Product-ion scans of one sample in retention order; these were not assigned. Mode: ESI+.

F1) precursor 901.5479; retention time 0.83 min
605.240 ... 13
574.220 ... 5
573.213 ... 26
563.227 ... 5
561.213 ... 4
555.203 ... 7
546.222 ... 19
545.218 ... 100
535.235 ... 6
530.226 ... 5
529.224 ... 22
527.208 ... 5
518.229 ... 7
517.224 ... 25
500.223 ... 5
499.213 ... 24
473.192 ... 4
69.071 ... 5

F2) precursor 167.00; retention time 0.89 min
157.011 ... 100
152.930 ... 18
150.951 ... 13
143.967 ... 11
142.967 ... 49
141.016 ... 14
139.000 ... 16
134.920 ... 77
116.909 ... 15
115.964 ... 8
90.948 ... 11
88.953 ... 8
79.022 ... 47
78.014 ... 17
72.938 ... 8
71.930 ... 8
62.991 ... 9
61.011 ... 29

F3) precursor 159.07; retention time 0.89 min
153.956 ... 18
146.961 ... 30
135.945 ... 50
128.951 ... 100
125.961 ... 9
125.003 ... 38
117.960 ... 11
114.972 ... 11
113.964 ... 11
107.951 ... 18
106.992 ... 33
97.008 ... 13
90.948 ... 19
88.969 ... 12
78.998 ... 7
72.938 ... 14
69.034 ... 14
55.935 ... 81

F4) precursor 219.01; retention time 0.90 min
219.011 ... 12
200.999 ... 6
196.956 ... 7
192.962 ... 50
178.946 ... 9
174.951 ... 6
168.962 ... 12
159.007 ... 100
158.954 ... 4
158.014 ... 13
157.011 ... 60
152.967 ... 17
150.951 ... 42
139.000 ... 5
134.956 ... 56
81.034 ... 5
63.007 ... 6
61.011 ... 27

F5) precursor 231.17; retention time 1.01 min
214.144 ... 5
213.160 ... 11
131.118 ... 18
115.095 ... 3
114.092 ... 100
101.060 ... 4
96.081 ... 2
85.980 ... 11
83.050 ... 3
61.011 ... 3
55.055 ... 6

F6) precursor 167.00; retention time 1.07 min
157.011 ... 100
152.930 ... 15
149.024 ... 5
143.967 ... 10
142.967 ... 38
141.016 ... 17
139.000 ... 18
134.920 ... 53
120.081 ... 5
116.909 ... 10
107.086 ... 4
90.948 ... 8
88.953 ... 6
79.022 ... 27
78.014 ... 5
72.937 ... 5
71.930 ... 4
61.011 ... 25

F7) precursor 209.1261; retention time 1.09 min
209.126 ... 55
204.939 ... 5
203.938 ... 100
186.929 ... 4
185.965 ... 18
185.928 ... 38
184.970 ... 6
168.917 ... 5
167.954 ... 13
167.918 ... 4
149.060 ... 5
145.068 ... 3
134.920 ... 12
92.957 ... 3
81.070 ... 4
71.930 ... 3
62.019 ... 4
61.011 ... 3

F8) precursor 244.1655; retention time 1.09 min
244.165 ... 100
227.158 ... 3
226.155 ... 29
208.144 ... 2
185.006 ... 2
168.113 ... 3
166.995 ... 2
155.101 ... 2
154.097 ... 42
142.098 ... 4
138.103 ... 2
124.087 ... 2
102.092 ... 2
84.081 ... 2
84.056 ... 2
82.066 ... 4
70.066 ... 2
57.045 ... 2

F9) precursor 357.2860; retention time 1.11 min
357.286 ... 40
341.263 ... 3
340.259 ... 29
339.276 ... 12
322.249 ... 13
244.202 ... 52
228.179 ... 5
228.159 ... 2
227.175 ... 100
226.191 ... 8
209.165 ... 22
131.118 ... 32
115.095 ... 2
114.092 ... 91
113.108 ... 5
96.081 ... 14
69.071 ... 2

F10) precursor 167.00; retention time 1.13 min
157.011 ... 100
152.930 ... 10
149.023 ... 4
143.967 ... 10
142.967 ... 36
141.016 ... 18
139.000 ... 18
134.920 ... 45
120.081 ... 5
116.909 ... 8
107.086 ... 5
90.948 ... 7
88.953 ... 7
79.022 ... 21
78.014 ... 5
72.938 ... 5
71.930 ... 4
61.011 ... 20

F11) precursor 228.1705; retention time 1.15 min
228.171 ... 100
211.162 ... 2
210.160 ... 26
192.150 ... 5
150.951 ... 2
139.106 ... 2
138.103 ... 46
126.103 ... 4
114.092 ... 2
96.081 ... 3
84.081 ... 4
61.011 ... 2

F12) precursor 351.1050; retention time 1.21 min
351.105 ... 100
314.087 ... 2
309.043 ... 3
273.926 ... 16
263.941 ... 5
262.938 ... 2
228.930 ... 4
99.867 ... 2
79.022 ... 13

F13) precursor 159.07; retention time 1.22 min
153.956 ... 16
146.961 ... 25
135.945 ... 51
128.951 ... 100
125.961 ... 9
125.003 ... 43
117.935 ... 8
114.972 ... 12
113.964 ... 10
107.951 ... 17
106.992 ... 41
97.008 ... 13
90.948 ... 19
88.969 ... 14
78.998 ... 8
72.938 ... 14
57.034 ... 33
55.935 ... 79

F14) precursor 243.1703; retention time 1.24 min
208.133 ... 3
176.103 ... 6
131.118 ... 15
115.095 ... 4
114.092 ... 100
113.060 ... 30
85.065 ... 37
84.960 ... 3

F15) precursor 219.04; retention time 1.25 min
195.044 ... 8
192.962 ... 26
181.029 ... 6
177.034 ... 100
163.018 ... 10
159.023 ... 20
159.007 ... 50
157.011 ... 27
153.034 ... 7
152.967 ... 7
150.951 ... 16
139.018 ... 7
135.023 ... 18
134.956 ... 17
121.008 ... 7
98.976 ... 6
64.996 ... 7
61.011 ... 12

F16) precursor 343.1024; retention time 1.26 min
182.053 ... 4
181.049 ... 100
171.065 ... 2
155.070 ... 7
140.047 ... 11
109.029 ... 6
85.029 ... 6
81.034 ... 15
69.034 ... 5

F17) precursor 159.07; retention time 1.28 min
153.956 ... 19
146.961 ... 33
135.945 ... 52
128.951 ... 100
125.961 ... 9
125.003 ... 48
117.935 ... 7
114.972 ... 11
113.964 ... 10
107.951 ... 16
106.992 ... 42
97.008 ... 17
90.948 ... 20
88.969 ... 14
78.998 ... 10
72.938 ... 15
57.034 ... 9
55.935 ... 83

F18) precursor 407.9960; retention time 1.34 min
347.992 ... 19
329.982 ... 8
304.002 ... 57
299.971 ... 34
292.002 ... 8
288.981 ... 9
286.995 ... 11
285.992 ... 100
273.992 ... 25
270.972 ... 15
267.982 ... 8
257.997 ... 23
207.945 ... 10
193.966 ... 13
192.958 ... 27
186.067 ... 57
121.029 ... 67
79.022 ... 10

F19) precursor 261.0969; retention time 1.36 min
192.962 ... 4
159.065 ... 8
154.947 ... 3
141.055 ... 7
115.039 ... 4
99.044 ... 24
81.034 ... 100
69.034 ... 11
61.011 ... 2

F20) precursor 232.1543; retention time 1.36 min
215.147 ... 2
214.144 ... 28
132.102 ... 19
115.095 ... 3
115.076 ... 4
114.092 ... 100
111.044 ... 9
101.060 ... 5
96.081 ... 5
83.050 ... 7
81.034 ... 2
69.070 ... 4
55.055 ... 5

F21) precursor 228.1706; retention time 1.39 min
228.171 ... 100
211.164 ... 6
210.160 ... 83
178.134 ... 3
155.101 ... 5
154.097 ... 100
152.118 ... 7
142.097 ... 40
84.081 ... 2
69.070 ... 3

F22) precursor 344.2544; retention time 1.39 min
327.227 ... 11
326.244 ... 14
244.202 ... 14
228.159 ... 11
227.175 ... 34
214.143 ... 4
195.150 ... 2
181.050 ... 3
133.086 ... 2
131.118 ... 16
115.095 ... 3
114.092 ... 100
96.081 ... 6
89.060 ... 7
69.070 ... 2

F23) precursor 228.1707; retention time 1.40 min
228.171 ... 84
211.163 ... 16
210.160 ... 68
178.134 ... 4
155.101 ... 13
154.097 ... 100
152.118 ... 7
143.101 ... 4
142.098 ... 40
84.081 ... 2
84.056 ... 2
82.066 ... 2
69.070 ... 4

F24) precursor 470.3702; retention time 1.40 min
470.370 ... 46
453.344 ... 24
452.359 ... 22
435.333 ... 5
358.289 ... 6
357.285 ... 49
340.259 ... 45
339.275 ... 14
322.249 ... 37
244.202 ... 51
228.160 ... 14
227.175 ... 90
226.191 ... 18
209.165 ... 46
131.118 ... 19
114.092 ... 100
113.108 ... 9
96.081 ... 23

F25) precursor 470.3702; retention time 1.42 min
470.370 ... 22
453.347 ... 16
452.360 ... 13
358.290 ... 15
357.286 ... 32
341.264 ... 12
340.258 ... 30
339.275 ... 10
323.253 ... 10
322.249 ... 24
244.202 ... 38
228.179 ... 17
227.175 ... 71
226.191 ... 18
209.165 ... 40
131.118 ... 21
114.092 ... 100
96.081 ... 23

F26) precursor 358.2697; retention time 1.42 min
358.270 ... 13
341.243 ... 12
340.260 ... 9
322.247 ... 4
245.186 ... 21
229.164 ... 3
228.159 ... 52
227.175 ... 36
209.165 ... 9
132.102 ... 9
131.118 ... 7
114.092 ... 100
113.108 ... 4
96.081 ... 8
69.070 ... 3

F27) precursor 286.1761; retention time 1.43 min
286.176 ... 100
268.165 ... 19
244.165 ... 4
226.155 ... 9
208.144 ... 29
176.118 ... 3
168.113 ... 11
154.097 ... 40
152.082 ... 5
142.097 ... 12
138.102 ... 3
127.075 ... 2
124.087 ... 5
85.065 ... 11
84.081 ... 3
84.056 ... 4
82.066 ... 8
70.066 ... 2

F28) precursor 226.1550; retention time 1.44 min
226.155 ... 100
208.144 ... 25
190.134 ... 3
176.118 ... 7
167.004 ... 4
166.008 ... 3
158.092 ... 13
154.097 ... 44
152.082 ... 8
150.102 ... 3
142.098 ... 4
124.087 ... 7
102.067 ... 7
84.081 ... 4
84.056 ... 9
82.066 ... 15
69.070 ... 3
55.055 ... 3

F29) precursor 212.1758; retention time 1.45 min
212.176 ... 98
195.168 ... 5
194.165 ... 55
139.107 ... 4
138.103 ... 100
126.103 ... 12
88.076 ... 5
69.070 ... 2

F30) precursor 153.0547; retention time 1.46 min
153.055 ... 40
148.977 ... 3
139.039 ... 19
130.967 ... 2
126.063 ... 3
125.060 ... 100
123.008 ... 4
111.969 ... 4
111.045 ... 7
110.037 ... 36
109.959 ... 2
109.011 ... 4
107.013 ... 2
95.013 ... 5
93.034 ... 3
82.042 ... 2
71.930 ... 2

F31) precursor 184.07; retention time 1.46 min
170.057 ... 7
169.049 ... 24
154.062 ... 36
153.055 ... 100
141.055 ... 4
139.039 ... 4
125.060 ... 47
110.037 ... 5

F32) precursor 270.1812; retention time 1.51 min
270.181 ... 100
252.170 ... 15
247.039 ... 3
210.160 ... 10
193.153 ... 2
192.149 ... 39
162.952 ... 1
152.118 ... 13
139.106 ... 1
138.103 ... 43
126.103 ... 6
85.065 ... 4
84.081 ... 3
62.019 ... 2

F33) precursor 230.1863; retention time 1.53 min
230.186 ... 100
212.176 ... 3
163.128 ... 3
162.124 ... 81
144.113 ... 22
140.118 ... 8
127.087 ... 13
126.103 ... 7
120.102 ... 22
102.092 ... 18
84.081 ... 13
72.056 ... 32
69.070 ... 26
61.011 ... 3

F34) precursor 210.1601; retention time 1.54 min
210.160 ... 100
205.928 ... 2
193.153 ... 6
192.149 ... 82
187.917 ... 3
186.928 ... 4
175.123 ... 4
150.102 ... 4
139.106 ... 3
138.103 ... 56
126.103 ... 2
109.076 ... 3
84.081 ... 7

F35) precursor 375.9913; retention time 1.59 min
317.053 ... 9
315.987 ... 5
297.977 ... 11
285.977 ... 8
273.977 ... 6
271.998 ... 26
256.974 ... 7
253.987 ... 11
244.003 ... 5
241.987 ... 11
238.964 ... 16
229.988 ... 9
226.963 ... 4
225.992 ... 17
211.977 ... 9
182.053 ... 5
181.049 ... 100
79.022 ... 4

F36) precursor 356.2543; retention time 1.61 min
338.244 ... 2
244.201 ... 6
227.175 ... 13
226.191 ... 3
208.133 ... 21
207.149 ... 3
190.122 ... 7
131.118 ... 11
115.095 ... 3
114.092 ... 100
113.108 ... 3
113.060 ... 8
96.081 ... 8
85.065 ... 12
69.070 ... 2

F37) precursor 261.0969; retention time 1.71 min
192.962 ... 4
182.903 ... 3
159.065 ... 11
141.055 ... 28
123.081 ... 2
115.039 ... 7
99.044 ... 36
95.050 ... 3
81.034 ... 100
71.050 ... 2
69.034 ... 11
55.019 ... 12

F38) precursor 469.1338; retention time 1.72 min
245.080 ... 8
217.085 ... 8
171.029 ... 3
155.066 ... 3
154.062 ... 41
154.021 ... 3
153.018 ... 100
139.039 ... 11
127.039 ... 3
109.028 ... 7
97.028 ... 2
85.029 ... 2
81.034 ... 3

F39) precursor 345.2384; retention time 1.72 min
327.228 ... 22
245.186 ... 14
229.162 ... 4
228.159 ... 61
227.175 ... 10
132.102 ... 15
115.075 ... 4
114.092 ... 100
101.060 ... 3
96.081 ... 7
69.070 ... 3
55.055 ... 3

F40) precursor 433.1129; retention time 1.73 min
263.091 ... 5
245.081 ... 32
217.086 ... 24
191.070 ... 4
189.091 ... 5
153.054 ... 2
153.018 ... 100
133.086 ... 6
89.060 ... 17

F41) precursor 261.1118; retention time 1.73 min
217.122 ... 9
215.106 ... 13
199.112 ... 64
189.128 ... 6
187.112 ... 8
184.088 ... 9
181.101 ... 7
171.117 ... 35
156.093 ... 25
143.085 ... 9
131.085 ... 7
123.081 ... 100
119.086 ... 6
95.050 ... 30
81.034 ... 9
69.034 ... 10
67.055 ... 5
63.924 ... 14

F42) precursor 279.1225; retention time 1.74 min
217.122 ... 21
215.107 ... 36
199.112 ... 61
187.112 ... 20
175.075 ... 40
171.117 ... 22
159.116 ... 13
153.018 ... 39
149.023 ... 57
139.039 ... 71
123.080 ... 20
121.029 ... 100
119.086 ... 28
111.044 ... 27
95.086 ... 74
95.050 ... 23
93.034 ... 14
61.011 ... 15

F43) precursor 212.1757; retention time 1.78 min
212.176 ... 21
194.165 ... 4
188.925 ... 5
144.113 ... 9
135.117 ... 7
126.103 ... 15
109.101 ... 7
107.086 ... 33
97.065 ... 5
95.086 ... 7
93.070 ... 30
88.076 ... 13
83.086 ... 3
81.070 ... 11
79.055 ... 2
69.071 ... 10
66.021 ... 3
60.056 ... 100

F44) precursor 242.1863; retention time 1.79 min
242.186 ... 100
224.176 ... 31
211.168 ... 25
210.160 ... 8
196.144 ... 64
194.165 ... 14
193.157 ... 7
192.150 ... 10
178.134 ... 17
170.129 ... 54
168.113 ... 22
156.113 ... 8
152.118 ... 45
139.111 ... 6
138.103 ... 7
137.095 ... 10
125.095 ... 19
84.960 ... 13

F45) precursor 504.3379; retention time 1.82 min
466.732 ... 2
201.022 ... 2
194.812 ... 2
133.086 ... 35
90.063 ... 2
89.060 ... 100
87.045 ... 5
64.940 ... 15

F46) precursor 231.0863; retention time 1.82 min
163.018 ... 3
129.055 ... 38
87.045 ... 35
70.037 ... 2
69.034 ... 100

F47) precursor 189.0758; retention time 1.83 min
170.092 ... 9
147.065 ... 8
146.973 ... 2
144.947 ... 3
131.086 ... 3
129.055 ... 11
87.045 ... 40
79.022 ... 2
70.038 ... 2
69.034 ... 100
61.029 ... 3

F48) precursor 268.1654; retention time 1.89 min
268.165 ... 41
208.144 ... 10
176.118 ... 2
153.018 ... 4
143.101 ... 3
142.098 ... 100
138.103 ... 3
127.075 ... 38
109.065 ... 3
100.076 ... 2
86.035 ... 2
85.065 ... 39
84.056 ... 3
82.066 ... 2
67.055 ... 3

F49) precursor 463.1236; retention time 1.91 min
446.262 ... 4
293.101 ... 4
276.095 ... 2
275.091 ... 19
260.068 ... 2
249.075 ... 3
247.096 ... 16
232.074 ... 5
223.097 ... 3
221.081 ... 5
217.049 ... 2
216.078 ... 2
206.058 ... 2
204.077 ... 3
192.078 ... 2
154.021 ... 4
153.018 ... 100

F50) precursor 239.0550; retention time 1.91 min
239.055 ... 100
225.035 ... 6
224.032 ... 85
223.025 ... 3
209.008 ... 14
207.024 ... 6
206.021 ... 94
192.113 ... 3
179.034 ... 4
178.026 ... 3
166.098 ... 2
138.103 ... 3

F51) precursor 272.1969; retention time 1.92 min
272.197 ... 96
205.138 ... 5
204.134 ... 100
186.124 ... 25
162.113 ... 17
153.018 ... 11
147.044 ... 4
144.113 ... 6
144.102 ... 34
127.087 ... 8
126.103 ... 38
126.091 ... 5
114.092 ... 6
102.091 ... 5
85.065 ... 5
84.081 ... 36
72.056 ... 25
69.071 ... 31

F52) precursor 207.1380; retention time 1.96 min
207.138 ... 31
189.127 ... 28
184.969 ... 24
165.127 ... 15
161.132 ... 31
149.096 ... 50
147.117 ... 18
147.081 ... 9
133.102 ... 7
123.117 ... 10
123.081 ... 91
121.101 ... 20
119.086 ... 27
107.086 ... 23
105.070 ... 11
95.086 ... 100
85.065 ... 11
67.055 ... 14

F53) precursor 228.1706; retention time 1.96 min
228.171 ... 56
210.160 ... 8
196.144 ... 93
167.070 ... 21
142.950 ... 8
137.096 ... 14
114.091 ... 12
110.073 ... 18
109.101 ... 52
109.065 ... 8
107.086 ... 11
97.065 ... 8
95.049 ... 8
93.070 ... 20
81.070 ... 12
73.064 ... 11
72.056 ... 26
60.056 ... 100

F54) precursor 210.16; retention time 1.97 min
210.160 ... 54
191.070 ... 15
178.134 ... 7
177.055 ... 5
163.075 ... 4
155.101 ... 5
154.097 ... 100
152.118 ... 14
151.112 ... 11
149.096 ... 6
142.097 ... 11
125.096 ... 12
109.065 ... 9
107.086 ... 9
93.070 ... 5
69.070 ... 5
69.034 ... 9
60.056 ... 5

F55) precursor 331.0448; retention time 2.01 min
331.045 ... 53
317.025 ... 3
316.021 ... 52
300.023 ... 8
299.019 ... 100
271.022 ... 14
157.011 ... 8
61.011 ... 2

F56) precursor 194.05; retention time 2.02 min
194.053 ... 100
179.030 ... 7
178.026 ... 41
177.055 ... 28
166.995 ... 3
166.058 ... 4
165.055 ... 19
163.039 ... 3
161.060 ... 4
161.023 ... 3
149.060 ... 15
145.028 ... 25
137.060 ... 18
134.032 ... 14
133.065 ... 5
133.029 ... 98
117.034 ... 4
105.070 ... 4

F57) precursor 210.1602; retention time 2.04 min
210.160 ... 11
143.102 ... 3
142.098 ... 100
125.095 ... 2
100.076 ... 3
86.035 ... 3
69.071 ... 20

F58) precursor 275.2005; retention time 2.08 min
257.190 ... 36
229.195 ... 63
173.132 ... 27
159.117 ... 22
149.132 ... 51
147.117 ... 23
135.117 ... 40
133.101 ... 42
121.101 ... 42
119.086 ... 22
109.101 ... 20
107.086 ... 51
97.102 ... 28
95.086 ... 100
93.070 ... 23
81.070 ... 56
64.092 ... 25
64.089 ... 30

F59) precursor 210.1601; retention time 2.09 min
210.160 ... 11
186.928 ... 2
143.101 ... 4
142.097 ... 100
100.076 ... 2
86.035 ... 3
69.070 ... 20

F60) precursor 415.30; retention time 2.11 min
342.246 ... 2
341.241 ... 5
340.259 ... 2
245.186 ... 7
229.163 ... 6
228.159 ... 25
227.175 ... 6
209.165 ... 3
169.134 ... 2
132.102 ... 4
115.095 ... 10
115.076 ... 2
114.092 ... 100
113.108 ... 3
96.081 ... 4

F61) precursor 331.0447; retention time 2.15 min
331.045 ... 56
317.025 ... 4
316.021 ... 51
315.014 ... 2
300.023 ... 9
299.018 ... 100
271.023 ... 16

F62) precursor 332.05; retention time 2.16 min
332.048 ... 19
317.025 ... 19
316.021 ... 52
301.026 ... 3
300.997 ... 3
300.022 ... 38
299.018 ... 100
283.995 ... 2
272.027 ... 5
271.024 ... 17
253.013 ... 3
114.092 ... 2

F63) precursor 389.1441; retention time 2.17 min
236.068 ... 13
209.081 ... 11
187.060 ... 27
185.081 ... 100
184.073 ... 12
170.057 ... 34
169.049 ... 23
153.055 ... 56
127.039 ... 69
109.029 ... 93
103.039 ... 10
99.044 ... 21
97.029 ... 28
85.029 ... 52
81.034 ... 65
73.029 ... 11
69.034 ... 53
53.039 ... 14

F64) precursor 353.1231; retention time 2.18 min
293.102 ... 28
278.079 ... 21
275.091 ... 100
249.076 ... 22
247.096 ... 97
244.073 ... 20
237.076 ... 18
236.068 ... 82
232.073 ... 35
223.097 ... 18
221.081 ... 72
216.079 ... 20
206.057 ... 28
204.078 ... 24
192.078 ... 22
191.070 ... 19
183.065 ... 32
103.039 ... 21

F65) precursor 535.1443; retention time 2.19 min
535.144 ... 3
496.578 ... 2
260.945 ... 2
252.132 ... 2
193.050 ... 23
182.053 ... 4
181.050 ... 100
151.039 ... 3
140.047 ... 3
114.092 ... 10
109.029 ... 3

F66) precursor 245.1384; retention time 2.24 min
245.138 ... 7
189.112 ... 18
171.102 ... 10
153.091 ... 5
135.081 ... 7
125.096 ... 85
107.086 ... 23
97.102 ... 100
93.070 ... 5
83.086 ... 33
81.070 ... 9
79.055 ... 10
69.071 ... 7
69.034 ... 8
67.055 ... 14
63.937 ... 7
57.034 ... 20
55.055 ... 24

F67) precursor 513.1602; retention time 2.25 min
370.146 ... 3
309.034 ... 3
294.103 ... 3
267.085 ... 2
185.080 ... 4
185.044 ... 4
184.072 ... 5
169.050 ... 12
167.034 ... 100
142.048 ... 2
141.054 ... 5
126.031 ... 3
117.876 ... 2
114.091 ... 4
109.029 ... 3
81.034 ... 4

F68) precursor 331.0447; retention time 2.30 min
331.045 ... 56
317.024 ... 4
316.022 ... 52
315.014 ... 3
300.023 ... 10
299.019 ... 100
271.024 ... 16
253.013 ... 2

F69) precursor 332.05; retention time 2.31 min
332.048 ... 18
317.025 ... 17
316.021 ... 53
301.026 ... 3
300.997 ... 3
300.022 ... 36
299.019 ... 100
283.995 ... 2
272.027 ... 5
271.024 ... 18
253.013 ... 3

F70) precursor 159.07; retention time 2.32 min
153.956 ... 13
146.961 ... 23
135.945 ... 46
128.951 ... 100
125.003 ... 53
117.960 ... 11
117.935 ... 11
114.972 ... 13
107.951 ... 15
106.992 ... 62
97.008 ... 18
90.948 ... 18
89.940 ... 8
88.969 ... 14
78.998 ... 17
72.938 ... 14
57.034 ... 21
55.935 ... 80

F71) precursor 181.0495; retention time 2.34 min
181.049 ... 100
174.985 ... 2
171.065 ... 17
157.011 ... 2
153.055 ... 17
142.026 ... 5
138.031 ... 4
125.060 ... 6
111.045 ... 3
110.037 ... 7
97.065 ... 5
95.050 ... 2
93.034 ... 5
85.029 ... 8
82.042 ... 4
69.034 ... 1
67.055 ... 5
65.039 ... 12

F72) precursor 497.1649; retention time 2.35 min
245.081 ... 8
217.087 ... 3
193.086 ... 2
182.052 ... 8
181.049 ... 100
155.066 ... 15
154.062 ... 90
139.039 ... 28
114.092 ... 2

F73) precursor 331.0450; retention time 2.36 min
331.045 ... 55
317.025 ... 3
316.021 ... 50
300.998 ... 2
300.023 ... 9
299.019 ... 100
271.023 ... 15
253.013 ... 2

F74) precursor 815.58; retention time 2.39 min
815.581 ... 100
520.689 ... 1
503.916 ... 1

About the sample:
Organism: Euphorbiaceae
Mass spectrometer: Q-Exactive Plus
Preparation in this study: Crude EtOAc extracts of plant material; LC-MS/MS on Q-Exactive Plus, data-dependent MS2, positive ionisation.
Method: Q-Exactive Plus, ddMS2, positive mode
Material: plant crude extract
Setting: New Caledonia
Extract: ethyl acetate
Study: New Caledonian Euphorbiaceae part2
